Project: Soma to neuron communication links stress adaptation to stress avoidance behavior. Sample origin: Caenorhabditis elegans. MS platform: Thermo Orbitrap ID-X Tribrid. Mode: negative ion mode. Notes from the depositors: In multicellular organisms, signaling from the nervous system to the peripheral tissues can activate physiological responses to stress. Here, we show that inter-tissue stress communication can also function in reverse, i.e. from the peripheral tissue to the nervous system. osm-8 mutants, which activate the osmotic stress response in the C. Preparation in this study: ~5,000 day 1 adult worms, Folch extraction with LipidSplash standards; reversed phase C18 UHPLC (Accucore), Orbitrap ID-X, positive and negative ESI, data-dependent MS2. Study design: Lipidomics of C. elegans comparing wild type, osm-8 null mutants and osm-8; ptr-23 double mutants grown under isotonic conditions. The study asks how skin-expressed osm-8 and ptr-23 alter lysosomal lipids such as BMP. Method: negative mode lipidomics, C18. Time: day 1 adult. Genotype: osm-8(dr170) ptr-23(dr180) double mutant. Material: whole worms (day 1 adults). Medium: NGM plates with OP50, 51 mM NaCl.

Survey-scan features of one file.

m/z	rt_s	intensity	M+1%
286.0360	1282	6.8e4	-
368.2415	1282	6.2e4	-
289.9925	1283	1.8e5	-
305.9867	1284	7.2e4	-
285.9997	1284	3.1e5	-
971.8270	1284	9.6e4	64
451.3245	1284	4.6e4	-
1018.6570	1284	1.4e5	46
350.0095	1285	1.7e5	-
283.2559	1285	5.0e4	-
250.1447	1286	4.2e4	-
959.8268	1287	6.2e4	77
288.0032	1287	5.5e4	-
288.0045	1288	5.5e4	-
289.0303	1289	1.1e5	-
311.2055	1291	4.6e4	-
255.2361	1292	7.0e4	-
1046.6879	1294	5.6e4	63
283.2545	1295	4.8e4	-
432.9532	1295	8.8e4	-
1194.0104	1295	5.0e4	81
341.9656	1297	1.0e5	-
990.8326	1297	6.2e4	55
683.1006	1298	7.3e4	-
301.9733	1299	4.3e4	-
263.9496	1300	2.2e5	-
265.9467	1300	8.4e4	-
311.1862	1300	1.1e5	-
292.1917	1300	1.1e5	-
1004.8481	1301	4.4e4	-
1222.0423	1303	1.5e5	76
283.2542	1303	5.9e4	-
283.2546	1304	6.0e4	-
1005.8517	1305	4.4e4	-
1018.8642	1306	4.8e4	99
283.2745	1307	5.9e4	-
290.9686	1308	3.1e5	-
1304.1665	1311	1.2e5	111
1280.1220	1311	4.1e4	110
1307.1389	1311	8.5e4	113
1250.0738	1312	1.3e5	-
391.3056	1312	8.5e4	-
1252.0806	1313	4.9e4	-
474.9638	1313	6.0e4	-
257.9471	1313	4.3e4	-
275.1651	1314	5.0e4	-
1251.0772	1314	1.1e5	-
346.2595	1314	1.7e5	-
1278.1051	1322	5.5e4	-
347.2629	1322	4.2e4	-
417.3218	1323	1.5e5	-
1279.1081	1323	4.8e4	-
369.2827	1325	9.3e4	-
297.9891	1325	5.4e4	-
283.2542	1329	5.2e4	-
283.2559	1330	7.0e4	-
277.1807	1341	1.6e5	-
391.3146	1341	6.9e4	13
255.1536	1343	4.5e4	-
507.3539	1346	1.2e5	-
399.3296	1347	4.6e4	-
473.2177	1349	4.5e4	-
255.2362	1349	6.4e4	-
508.3570	1350	4.2e4	-
283.2547	1354	5.5e4	-
283.2545	1358	5.7e4	-
372.9715	1358	7.5e4	-
255.2362	1364	7.1e4	-
287.9983	1366	6.9e4	-
292.0249	1368	7.2e4	-
255.2396	1371	4.1e4	-
283.2558	1372	7.0e4	-
265.1479	1373	5.9e4	-
283.2724	1375	5.3e4	-
255.2362	1376	7.9e4	-
287.9983	1376	7.0e4	-
283.2559	1378	6.3e4	-
283.2556	1380	4.8e4	-
299.2015	1382	9.7e4	-
418.3252	1384	4.5e4	-
325.1842	1385	6.0e4	-
283.2538	1387	5.7e4	-
283.2544	1390	6.0e4	-
311.1685	1391	6.1e4	-
301.2171	1392	7.0e4	-
283.2552	1403	6.2e4	-
283.2559	1414	5.8e4	-
283.2731	1416	4.7e4	-
287.9982	1423	5.6e4	-
283.2548	1429	6.1e4	-
283.2739	1433	4.9e4	-
283.2547	1438	5.3e4	-
613.5592	1438	5.0e4	-
283.2551	1441	5.5e4	-
287.9983	1443	7.3e4	-
283.2546	1449	4.9e4	-
283.2745	1450	4.5e4	-
265.0481	1451	1.6e5	-
463.3456	1452	7.3e4	-
387.9556	1453	5.6e4	-
451.3246	1457	9.6e4	-
287.9983	1461	6.3e4	-
283.2559	1479	4.5e4	-
255.2361	1483	6.4e4	-
283.2559	1486	5.5e4	-
283.2560	1501	5.8e4	-
283.2558	1504	4.7e4	-
337.2359	1508	1.7e5	-
283.2560	1509	5.5e4	-
447.2700	1513	9.8e4	-
365.2670	1519	3.0e5	-
366.2703	1525	7.9e4	-
283.2560	1530	4.5e4	-
419.2387	1533	6.2e4	-
287.9982	1535	6.3e4	-
283.2559	1545	4.9e4	-
367.0384	1548	1.9e5	-
474.9777	1551	4.2e4	-
527.4465	1552	4.3e4	-
529.2734	1554	4.2e4	41
283.2555	1555	5.0e4	-
452.0159	1558	5.6e4	-
283.2548	1560	4.2e4	-
280.9785	1561	8.6e4	-
392.9748	1562	6.2e4	-
307.9975	1565	1.1e5	-
283.2560	1565	4.9e4	-
365.9558	1566	6.4e4	-
283.9530	1566	4.2e4	-
447.9589	1567	4.3e4	-
285.0355	1569	1.5e5	-
283.2551	1573	4.6e4	-
449.0415	1579	1.4e5	20
369.9970	1579	1.1e5	-
531.0446	1579	1.0e5	-
444.9843	1579	7.4e4	-
297.0951	1579	4.4e4	-
364.9785	1579	4.2e4	-
373.0102	1580	2.2e5	-
455.0133	1580	1.7e5	-
390.0003	1580	1.7e5	-
317.9766	1580	1.7e5	-
481.9823	1580	1.5e5	-
537.0164	1580	1.4e5	-
472.0034	1580	1.4e5	-
554.0066	1580	1.2e5	-
399.9792	1580	1.2e5	-
619.0194	1580	1.1e5	-
701.0225	1580	9.7e4	-
362.9813	1580	9.4e4	-
613.0477	1580	8.1e4	-
636.0095	1580	8.0e4	-
321.0178	1580	7.9e4	-
403.0207	1580	7.4e4	-
463.0119	1580	7.0e4	-
489.2702	1580	6.4e4	-
463.2183	1580	6.4e4	-
526.9878	1580	5.8e4	-
695.0504	1580	5.6e4	-
294.9869	1580	5.5e4	-
319.0022	1580	5.1e4	-
519.2808	1580	4.8e4	38
563.9855	1580	4.8e4	-
401.0051	1580	4.7e4	-
355.9949	1580	4.7e4	-
459.2596	1580	4.2e4	-
797.0407	1582	2.3e5	-
291.0073	1582	2.1e5	-
398.9817	1582	1.8e5	-
391.1970	1582	1.6e5	18
839.0284	1582	1.4e5	-
480.9847	1582	1.3e5	-
316.9787	1582	1.3e5	-
299.0060	1582	1.2e5	-
419.2283	1582	1.0e5	-
485.0029	1582	9.6e4	-
350.1606	1582	9.5e4	25
449.2390	1582	9.3e4	-
381.0089	1582	9.3e4	-
485.0239	1582	8.8e4	-
567.0060	1582	8.7e4	-
379.1969	1582	8.3e4	-
402.9999	1582	8.2e4	-
465.2339	1582	8.2e4	-
395.1920	1582	7.6e4	-
433.2440	1582	7.5e4	-
649.0092	1582	7.4e4	-
505.2653	1582	6.7e4	-
453.2338	1582	6.6e4	-
567.0269	1582	6.6e4	-
535.2757	1582	6.5e4	-
405.2126	1582	6.3e4	-
449.2025	1582	6.1e4	-
477.2703	1582	6.0e4	-
562.9878	1582	5.9e4	-
493.2653	1582	5.6e4	-
400.9767	1582	5.4e4	-
437.2387	1582	5.1e4	-
690.9953	1582	5.0e4	-
255.0484	1582	5.0e4	-
